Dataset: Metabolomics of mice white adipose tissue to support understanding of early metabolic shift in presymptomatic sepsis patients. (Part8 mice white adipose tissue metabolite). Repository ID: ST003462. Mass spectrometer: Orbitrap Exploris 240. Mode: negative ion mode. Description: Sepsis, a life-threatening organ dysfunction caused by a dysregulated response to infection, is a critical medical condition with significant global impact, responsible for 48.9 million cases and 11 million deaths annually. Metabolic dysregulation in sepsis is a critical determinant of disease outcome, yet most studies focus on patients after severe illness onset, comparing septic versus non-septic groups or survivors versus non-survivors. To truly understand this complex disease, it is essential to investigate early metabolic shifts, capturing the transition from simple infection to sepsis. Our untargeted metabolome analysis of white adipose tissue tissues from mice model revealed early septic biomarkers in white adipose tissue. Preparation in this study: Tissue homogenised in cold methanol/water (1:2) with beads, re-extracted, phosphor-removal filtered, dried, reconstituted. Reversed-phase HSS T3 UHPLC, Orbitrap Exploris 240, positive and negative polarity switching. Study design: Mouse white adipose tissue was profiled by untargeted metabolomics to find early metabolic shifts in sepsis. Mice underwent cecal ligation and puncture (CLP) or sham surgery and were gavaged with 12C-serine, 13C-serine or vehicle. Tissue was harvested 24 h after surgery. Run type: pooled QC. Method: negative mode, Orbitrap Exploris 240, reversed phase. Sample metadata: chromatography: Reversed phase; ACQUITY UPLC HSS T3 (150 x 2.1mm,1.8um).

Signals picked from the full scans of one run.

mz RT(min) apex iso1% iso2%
449.952 7.79 1.5e5 - -
411.881 7.79 6.4e4 - -
393.894 7.79 5.1e4 - -
349.903 7.79 4.4e4 - -
690.749 7.79 4.0e4 - -
193.087 7.80 8.6e4 - -
198.932 7.80 4.6e4 - -
102.933 7.81 5.5e4 - -
478.777 7.81 5.2e4 - -
339.164 7.81 3.9e4 - -
608.736 7.81 3.6e4 - -
484.915 7.82 2.1e5 - -
447.980 7.82 1.9e5 - -
386.931 7.82 1.6e5 - -
239.060 7.82 1.4e5 - -
338.984 7.82 1.4e5 - -
321.982 7.82 1.2e5 - -
328.956 7.82 1.1e5 - -
417.960 7.82 1.1e5 - -
594.217 7.82 1.0e5 - -
316.948 7.82 1.0e5 - -
129.976 7.82 9.7e4 - -
223.028 7.82 9.0e4 - -
426.993 7.82 5.3e4 - -
398.887 7.82 3.8e4 - -
130.984 7.82 3.4e4 - -
126.905 7.82 3.4e4 - -
377.947 7.83 1.5e5 - -
173.118 7.83 5.9e4 - -
119.908 7.85 1.8e5 - -
328.904 7.85 8.5e4 - -
194.924 7.85 6.2e4 - -
284.878 7.85 3.9e4 - -
408.842 7.85 3.2e4 - -
229.144 7.86 9.9e4 - -
130.937 7.86 9.0e4 - -
212.911 7.86 6.7e4 - -
315.229 7.86 6.3e4 - -
384.935 7.86 5.3e4 - -
226.966 7.87 7.2e4 - -
318.872 7.87 3.5e4 - -
358.841 7.88 4.8e4 - -
766.695 7.88 3.3e4 - -
283.856 7.88 3.2e4 - -
131.944 7.88 3.1e4 - -
608.809 7.89 1.2e5 - -
676.797 7.89 8.2e4 - -
294.954 7.89 4.9e4 - -
435.206 7.89 4.2e4 - -
102.957 7.89 3.7e4 - -
511.819 7.89 3.6e4 - -
503.989 7.89 3.5e4 - -
420.251 7.90 1.2e5 - -
315.181 7.90 9.8e4 - -
297.117 7.90 4.2e4 - -
186.934 7.90 3.7e4 - -
459.980 7.91 1.7e5 - -
449.951 7.91 7.9e4 - -
622.761 7.91 6.4e4 - -
754.740 7.91 5.2e4 - -
341.179 7.91 3.5e4 - -
380.922 7.91 3.1e4 - -
443.949 7.92 1.2e5 - -
223.901 7.92 8.6e4 - -
265.148 7.92 4.0e4 - -
556.764 7.93 6.4e4 - -
260.917 7.93 5.1e4 - -
426.829 7.93 4.5e4 - -
624.754 7.93 4.3e4 - -
147.939 7.93 3.5e4 - -
494.816 7.93 3.2e4 - -
248.922 7.93 3.2e4 - -
146.935 7.95 5.6e4 - -
446.161 7.95 5.4e4 - -
305.861 7.95 3.8e4 - -
219.951 7.96 9.7e4 - -
375.843 7.96 6.5e4 - -
88.933 7.96 6.4e4 - -
498.785 7.96 6.2e4 - -
338.873 7.96 5.0e4 - -
519.778 7.96 3.5e4 - -
438.098 7.97 2.0e5 - -
223.134 7.97 1.1e5 - -
239.067 7.97 1.1e5 - -
589.762 7.97 6.9e4 - -
756.740 7.97 3.9e4 - -
325.833 7.98 5.7e4 - -
180.066 7.98 5.4e4 - -
309.173 7.98 4.2e4 - -
312.172 7.98 3.7e4 - -
290.890 7.98 3.3e4 - -
395.892 7.99 3.9e4 - -
435.206 8.00 8.9e4 - -
238.858 8.00 4.6e4 - -
270.971 8.00 3.6e4 - -
197.939 8.00 3.5e4 - -
223.901 8.01 9.4e4 - -
416.077 8.01 5.2e4 - -
163.978 8.01 4.5e4 - -
507.876 8.01 3.3e4 - -
483.792 8.01 3.2e4 - -
660.824 8.02 4.1e4 - -
306.908 8.02 3.8e4 - -
463.967 8.03 1.3e5 36 44
437.222 8.03 5.7e4 - -
463.889 8.03 3.7e4 - -
458.862 8.03 3.6e4 - -
401.993 8.04 1.8e5 - -
373.953 8.04 1.4e5 - -
416.008 8.04 1.3e5 - -
339.807 8.04 6.5e4 - -
375.950 8.04 5.7e4 - -
624.707 8.04 4.3e4 - -
243.160 8.05 1.9e5 - -
194.082 8.05 8.7e4 - -
541.824 8.05 4.4e4 - -
598.854 8.05 4.4e4 - -
256.921 8.05 3.4e4 - -
417.850 8.05 3.1e4 - -
102.934 8.06 7.2e4 - -
439.888 8.06 6.2e4 - -
214.926 8.06 4.7e4 - -
556.720 8.06 3.5e4 - -
179.903 8.06 3.2e4 - -
190.888 8.08 7.5e4 - -
534.781 8.08 6.0e4 - -
126.874 8.08 4.0e4 - -
576.862 8.08 3.5e4 - -
529.803 8.09 1.7e5 - -
420.841 8.09 1.6e5 - -
443.831 8.09 1.3e5 - -
521.774 8.09 1.2e5 - -
219.951 8.09 1.1e5 - -
487.994 8.09 1.0e5 39 -
601.324 8.09 9.5e4 - -
435.206 8.09 7.1e4 - -
338.874 8.09 6.5e4 - -
498.785 8.09 6.3e4 - -
515.823 8.09 6.1e4 - -
237.931 8.09 5.9e4 - -
489.825 8.09 4.8e4 - -
406.862 8.09 3.7e4 - -
284.878 8.09 3.4e4 - -
262.858 8.09 3.3e4 - -
251.938 8.09 3.2e4 - -
484.834 8.10 4.9e4 - -
158.893 8.10 3.5e4 - -
330.899 8.10 3.5e4 - -
334.010 8.11 1.8e5 - -
344.038 8.11 1.3e5 - -
382.012 8.11 1.2e5 - -
362.049 8.11 1.2e5 - -
403.021 8.11 5.2e4 - -
376.065 8.11 5.1e4 - -
327.994 8.11 4.5e4 - -
133.904 8.11 3.6e4 - -
89.941 8.11 3.2e4 - -
227.165 8.12 1.3e5 - -
338.022 8.12 7.8e4 - -
394.085 8.12 7.2e4 - -
359.032 8.12 5.3e4 - -
325.997 8.12 3.9e4 - -
411.306 8.13 2.1e5 - -
556.228 8.13 8.1e4 - -
440.886 8.13 7.0e4 - -
457.311 8.14 1.3e5 - -
544.818 8.15 4.0e4 - -
324.908 8.15 3.8e4 - -
256.868 8.15 3.2e4 - -
245.887 8.16 7.7e4 - -
165.844 8.16 4.4e4 - -
497.850 8.16 3.6e4 - -
223.901 8.17 8.6e4 - -
219.950 8.17 8.4e4 - -
601.762 8.17 6.4e4 - -
231.871 8.17 5.2e4 - -
104.929 8.17 4.2e4 - -
390.872 8.17 3.5e4 - -
598.780 8.17 3.2e4 - -
321.872 8.17 3.1e4 - -
91.912 8.19 1.5e5 - -
161.850 8.19 1.1e5 - -
163.897 8.19 9.7e4 - -
183.856 8.19 6.4e4 - -
412.192 8.19 6.2e4 - -
121.905 8.19 5.9e4 - -
241.914 8.19 5.5e4 - -
83.931 8.19 5.2e4 - -
274.859 8.19 5.1e4 - -
147.947 8.19 4.8e4 - -
174.951 8.19 4.6e4 - -
200.859 8.19 4.6e4 - -
158.939 8.19 3.9e4 - -
488.779 8.19 3.8e4 - -
436.132 8.19 3.5e4 - -
248.922 8.19 3.3e4 - -
133.907 8.20 1.5e5 - -
494.790 8.20 9.6e4 - -
656.715 8.20 8.3e4 - -
669.750 8.20 4.0e4 - -
